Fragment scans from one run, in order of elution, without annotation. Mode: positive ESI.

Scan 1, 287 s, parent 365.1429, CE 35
365.1424 999
98.0595 309
126.0542 300
212.9731 297
338.0681 285
295.2134 272
134.1786 261
104.1041 250
85.8714 245

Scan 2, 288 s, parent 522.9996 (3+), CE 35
173.4579 999
221.1377 315
177.1117 262
133.0852 254
1178.5015 156
265.1643 150
819.5005 150
1340.4491 147
238.9088 146
748.0464 145
1193.8225 141
392.9037 138
1020.6954 136
197.2481 135
420.7842 134
260.3087 134
381.2567 131
360.4312 127

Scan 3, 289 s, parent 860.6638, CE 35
133.0853 999
554.3320 620
648.5771 620
442.3821 584
798.5877 566
475.3161 558
190.0318 528
191.0891 475
166.1974 464
108.0456 322

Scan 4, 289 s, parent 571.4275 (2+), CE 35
173.4615 999
133.0852 800
177.1114 409
173.4523 182
221.1380 180
1045.8512 154
328.2146 148
661.3597 147
514.6193 135
675.5346 132
642.2814 128
218.6828 126
183.0968 122
255.0936 119
153.1287 112
207.1404 112
143.9506 101
155.9127 93

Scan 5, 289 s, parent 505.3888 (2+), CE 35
133.0853 999
177.1114 431
362.2206 368
173.4572 251
324.7816 236
173.4645 205
620.6979 199
608.3843 194
362.7244 191
360.3910 186
904.6868 178
310.3824 178
314.4229 177
508.5484 174
388.3601 170
247.9384 167
294.2220 166
265.1964 163

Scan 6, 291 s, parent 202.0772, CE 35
202.0770 999
173.4558 126
173.4648 89
68.9565 40
57.0797 35
86.8386 34
74.2700 34
62.6311 33

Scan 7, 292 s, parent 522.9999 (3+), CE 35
173.4590 999
133.0852 326
177.1114 232
579.2261 118
913.4872 114
221.1360 104
524.7744 102
297.8463 99
857.8821 97
1503.8461 97
338.3955 93
350.2104 93
376.6089 93
387.1093 92
674.5932 91
501.8025 90
898.0484 84
521.3138 82

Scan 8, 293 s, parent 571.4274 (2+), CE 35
133.0851 999
173.4648 496
177.1115 496
173.4556 365
905.6899 257
676.8908 226
746.9268 226
734.9580 225
473.9606 213
1067.7220 203
304.5392 193
232.9355 190
332.7378 188
468.8204 188
208.6415 186
261.1761 175
377.7954 175
216.9948 173

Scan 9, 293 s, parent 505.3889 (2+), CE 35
173.4590 999
133.0852 678
177.1112 304
362.2208 292
503.3036 156
199.1248 143
353.2152 114
875.1557 110
547.3297 101
467.0003 101
408.5831 99
914.8402 97
516.0400 94
408.3769 90
480.2390 89
151.0493 85
332.1674 85
221.1369 84

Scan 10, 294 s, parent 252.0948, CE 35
252.0946 999
234.0834 134
222.0835 127
83.8848 117
178.8334 116
129.0178 104
94.8887 100

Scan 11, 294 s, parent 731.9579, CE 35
89.0599 999
133.0864 663
87.0441 462
557.8042 228
576.0237 227
616.2245 225
269.1713 205
584.2144 205
562.0253 203
544.6646 197
207.0333 197
133.0811 194
142.1526 190
551.4480 188
117.9882 175
191.9756 159

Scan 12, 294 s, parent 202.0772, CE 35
202.0769 999
114.9679 36
113.9411 33
84.0723 33
56.0155 28

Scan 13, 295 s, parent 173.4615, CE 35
173.4631 999
70.2082 483
92.9896 460
89.6877 458
100.6589 448
64.2167 419
104.5458 405

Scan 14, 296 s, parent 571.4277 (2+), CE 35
133.0852 999
177.1113 414
221.1369 313
173.4642 290
173.4557 237
1110.8733 194
482.7376 183
199.1245 179
366.1474 166
965.1075 166
263.8979 160
697.4399 159
456.9520 152
842.0800 146
689.9197 143
117.0903 135
222.6740 133
123.9998 129

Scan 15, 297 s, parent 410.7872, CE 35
134.8378 999
253.2511 919
326.3564 890
128.0516 868
369.9727 864
197.8937 849
191.8184 778

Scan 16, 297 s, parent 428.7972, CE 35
70.0647 999
298.7308 775
250.1255 761
137.0234 708

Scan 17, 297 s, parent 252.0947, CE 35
252.0946 999
180.0210 90
109.1272 81
164.1435 79
189.1889 78
65.0809 78
116.8811 75
62.0372 73
77.8706 72
180.9431 72
58.0630 64

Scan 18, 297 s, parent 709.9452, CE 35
89.0599 999
133.0864 840
664.4578 356
496.2706 330
87.0441 330
177.1128 305
221.1380 236
608.3981 218
552.3381 207
314.8817 201
109.0564 160

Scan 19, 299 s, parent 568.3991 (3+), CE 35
551.4498 999
177.1114 702
173.4647 614
173.4561 522
482.9106 430
1523.3549 419
452.3640 381
1499.6959 371
1028.5656 361
966.9302 351
332.1519 330
223.3981 323
407.6711 317
194.4359 309
214.7629 308
194.7163 307
206.9437 286
193.9660 274

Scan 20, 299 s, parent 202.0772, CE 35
202.0769 999
149.0892 30
69.0560 30
68.0469 27
73.9971 26

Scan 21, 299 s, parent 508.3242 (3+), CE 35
173.4615 999
491.4289 502
133.0853 392
177.1116 297
221.1376 209
1475.1844 145
353.2174 131
833.7029 130
571.1631 125
1149.3177 116
1493.3582 116
723.6470 115
199.6267 113
343.6083 112
358.7555 112
340.0644 111
292.4944 108
974.2338 106

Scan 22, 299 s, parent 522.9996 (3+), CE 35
133.0853 999
177.1113 719
173.4578 630
1162.4214 320
280.0224 320
221.1371 314
531.9587 311
633.1528 303
769.1269 302
610.3674 296
248.6001 295
218.1040 275
256.4239 270
351.1649 267
233.1433 264
154.8306 250
155.4377 246
154.2571 233

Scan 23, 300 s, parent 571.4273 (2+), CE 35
133.0852 999
173.4596 755
177.1112 384
221.1374 223
134.0886 208
1068.7742 178
468.4765 170
348.0305 169
639.0811 160
646.2582 155
287.8662 142
195.9844 137
191.9338 131
191.7599 130
136.7916 123
140.7717 118
117.6860 116
150.5475 116

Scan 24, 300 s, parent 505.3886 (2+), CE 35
133.0852 999
177.1113 398
173.4602 269
147.3559 235
362.2213 220
147.3647 175
221.1376 174
385.3650 167
147.3468 153
147.3381 148
479.1700 148
438.2386 144
249.9957 143
728.5878 143
147.3829 142
362.7224 141
660.4122 134
147.3751 133

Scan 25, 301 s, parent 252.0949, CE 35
252.0947 999
63.9337 257
59.0488 252
214.0548 210

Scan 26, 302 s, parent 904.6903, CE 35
133.0853 999
291.1527 680
779.1658 676
794.8559 671
220.1257 670
457.3106 639
386.3710 624
464.8612 612
445.6615 563
177.1110 558
139.1680 514
141.1790 464
136.0883 443
104.0185 341
94.9523 300

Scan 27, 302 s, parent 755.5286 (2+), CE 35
173.4648 999
173.4550 900
133.0853 496
177.1116 170
833.3752 156
600.9222 153
399.2106 147
183.3504 143
137.6727 113

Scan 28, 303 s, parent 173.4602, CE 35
173.4576 999
147.3594 787
147.3696 720
147.3506 668
147.3226 466
147.4230 448
68.5149 440
147.3409 426
147.3774 411
116.1686 410
71.3025 399
51.1082 399
102.2804 389
80.7139 386

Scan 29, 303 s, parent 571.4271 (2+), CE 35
173.4562 999
133.0853 935
173.4660 528
177.1115 404
514.2244 356
563.9147 301
563.4142 258
221.1382 238
949.7159 194
479.4905 182
282.4470 181
240.0578 180
221.6403 180
828.7842 180
499.9062 174
210.8147 164
295.6226 163
262.8053 154

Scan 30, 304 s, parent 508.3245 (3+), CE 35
491.4293 999
133.0853 945
177.1114 800
173.4593 596
147.3610 534
221.1368 515
147.3526 481
147.3437 429
239.1479 428
707.0036 298
172.6202 293
1078.3994 281
301.5523 280
147.3692 276
881.5817 250
242.6626 249
285.4381 246
147.3788 235

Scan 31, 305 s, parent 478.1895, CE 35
478.1892 999
361.1463 85
280.1255 83
89.0592 49
151.9402 37

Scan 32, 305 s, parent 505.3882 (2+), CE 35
173.4639 999
133.0852 842
173.4545 482
177.1113 397
221.1372 374
362.2218 278
199.1246 239
470.9042 150
503.3041 146
430.8980 145
591.0880 134
285.2748 125
140.3982 115
188.5858 114
122.8731 105
177.9902 102
138.7103 100
140.6718 99

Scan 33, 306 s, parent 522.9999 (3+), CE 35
173.4640 999
177.1114 465
133.0852 458
173.4539 444
221.1377 314
1336.9858 191
729.8841 173
270.1781 168
482.0399 168
436.3853 159
234.6871 153
261.6023 150
179.0667 145
199.1247 139
169.7139 138
172.9888 135
144.6499 124
140.2677 120

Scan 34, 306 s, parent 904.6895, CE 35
368.0919 999
177.1116 993
376.1759 918
260.1725 807
93.0556 480

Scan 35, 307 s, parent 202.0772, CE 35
202.0769 999
147.8630 41
195.0728 38
72.8907 38
148.1371 36
72.8960 35
57.9017 35
94.0515 32

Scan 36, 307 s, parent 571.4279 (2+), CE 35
133.0851 999
514.2250 785
173.4572 539
177.1115 485
173.4663 251
428.7622 194
221.1367 175
712.8169 173
680.4142 154
437.7732 151
1138.0028 148
741.4642 148
713.6395 143
383.0982 134
355.7454 126
243.1509 122
182.9872 118
139.6868 109

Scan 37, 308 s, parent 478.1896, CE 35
478.1898 999
280.1260 74
361.1473 56
89.0591 48
286.8573 47
450.1971 45
75.0216 40
354.9871 38
459.8245 38

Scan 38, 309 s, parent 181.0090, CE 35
147.3407 999
147.3604 995
173.4598 939
147.3691 790
147.3496 743
147.3300 660
147.3795 612
62.6712 576
97.4193 554
165.2200 523
147.3870 512
152.3741 503
106.4896 483
77.5555 471

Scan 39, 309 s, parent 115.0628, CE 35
115.0627 999
87.0742 245
105.0849 141
73.0474 89
70.0648 71
104.0811 64

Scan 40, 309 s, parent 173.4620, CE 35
173.4613 999
96.7966 83
108.0126 82
157.2797 80
88.1623 77
58.3371 75
88.3842 74
84.3232 72

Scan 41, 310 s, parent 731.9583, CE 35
89.0599 999
133.0863 946
87.0441 265
128.9666 200
217.9686 197
143.9439 173
724.5170 170

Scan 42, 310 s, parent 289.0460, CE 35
193.9978 999
289.0461 539
217.0139 110
171.1370 102
142.9547 55
103.1338 53
234.8135 49
57.0696 46

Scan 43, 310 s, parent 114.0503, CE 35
86.0708 999
72.0440 418
104.0813 205

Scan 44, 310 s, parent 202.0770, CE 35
202.0770 999
173.4600 237
173.4673 68
173.4528 64
173.4975 38
193.5730 36
56.0247 32
108.5138 32

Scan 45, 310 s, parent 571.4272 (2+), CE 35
173.4602 999
133.0853 633
177.1113 251
221.1372 241
514.2259 165
441.3088 135
1102.6754 133
1103.0551 122
706.5477 113
204.5343 108
258.3110 105
612.3417 102
203.0740 98
196.7863 95
216.6413 93
265.4740 90
153.9865 89
134.0891 89

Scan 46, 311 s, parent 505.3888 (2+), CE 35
173.4629 999
133.0852 627
362.2211 300
177.1112 284
221.1369 261
173.4538 228
635.3857 134
199.1247 126
503.3067 124
124.0798 121
706.0651 120
332.3231 117
155.0983 116
188.1386 114
432.4859 108
368.5735 106
313.8311 103
176.8685 102

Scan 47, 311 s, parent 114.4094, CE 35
86.0708 999
72.0440 591

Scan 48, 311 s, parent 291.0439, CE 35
195.9958 999
291.0437 384
78.9951 73
169.2084 71
159.8633 71
101.0196 71
134.0172 69
124.9585 68
205.7788 68
101.0156 61

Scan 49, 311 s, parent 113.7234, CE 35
86.0708 999
72.0440 375
104.0813 142
101.0543 102

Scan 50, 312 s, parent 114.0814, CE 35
86.0708 999
72.0440 456

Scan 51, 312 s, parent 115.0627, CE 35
115.0627 999
87.0742 395
86.0709 191
79.0008 142

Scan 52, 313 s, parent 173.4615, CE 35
72.4896 999
59.0600 874
60.7361 817
171.2841 779
57.7314 768
75.0848 751
105.6411 708
160.7418 706
63.5601 686
167.7701 671
55.9024 669

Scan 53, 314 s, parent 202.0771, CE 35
202.0770 999
110.0214 32
111.8460 32
151.9304 31
163.0151 31
96.9503 30
178.1154 29

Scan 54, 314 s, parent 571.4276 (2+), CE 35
133.0853 999
173.4561 990
173.4657 596
177.1116 473
221.1373 282
265.1639 257
992.4511 246
877.7856 228
905.7018 225
209.2125 199
314.7132 196
838.4583 195
632.1728 194
270.3158 183
611.8710 180
163.9148 151
147.0764 146
119.6940 129

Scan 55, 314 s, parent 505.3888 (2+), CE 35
133.0853 999
177.1113 585
173.4632 402
221.1381 401
362.2215 333
635.3867 319
171.0301 277
291.3391 272
485.4043 238
190.1407 229
788.3392 227
173.4561 220
130.9478 204
173.0229 198
172.7365 185
151.1134 185
181.4523 184
126.6558 181

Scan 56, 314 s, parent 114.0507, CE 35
86.0708 999
72.0440 533
104.0812 127

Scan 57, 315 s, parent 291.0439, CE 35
195.9961 999
291.0441 488
219.0126 118
174.0526 84
258.7952 83
250.2088 72

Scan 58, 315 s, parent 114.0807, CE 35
86.0708 999
72.0440 453
104.0813 89

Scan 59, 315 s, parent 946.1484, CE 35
763.7251 999
624.7814 979
703.8727 827
800.1260 816
103.0200 430
96.1136 403

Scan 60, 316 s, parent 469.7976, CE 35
89.0592 999
173.4603 995
133.0853 625
110.3470 386
80.1332 363
86.3295 347
92.9964 329

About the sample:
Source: Homo sapiens
Instrument: Obitrap ID-X Tribrid
Study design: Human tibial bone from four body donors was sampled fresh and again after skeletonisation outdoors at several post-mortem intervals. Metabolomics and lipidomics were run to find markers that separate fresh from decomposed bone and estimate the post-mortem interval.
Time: 2-10 days (fresh, pre-placement)
Decomposition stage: Fresh
Clinical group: deceased body donor
Method: HILIC, positive ESI, metabolomics
Material: tibial bone
Dataset: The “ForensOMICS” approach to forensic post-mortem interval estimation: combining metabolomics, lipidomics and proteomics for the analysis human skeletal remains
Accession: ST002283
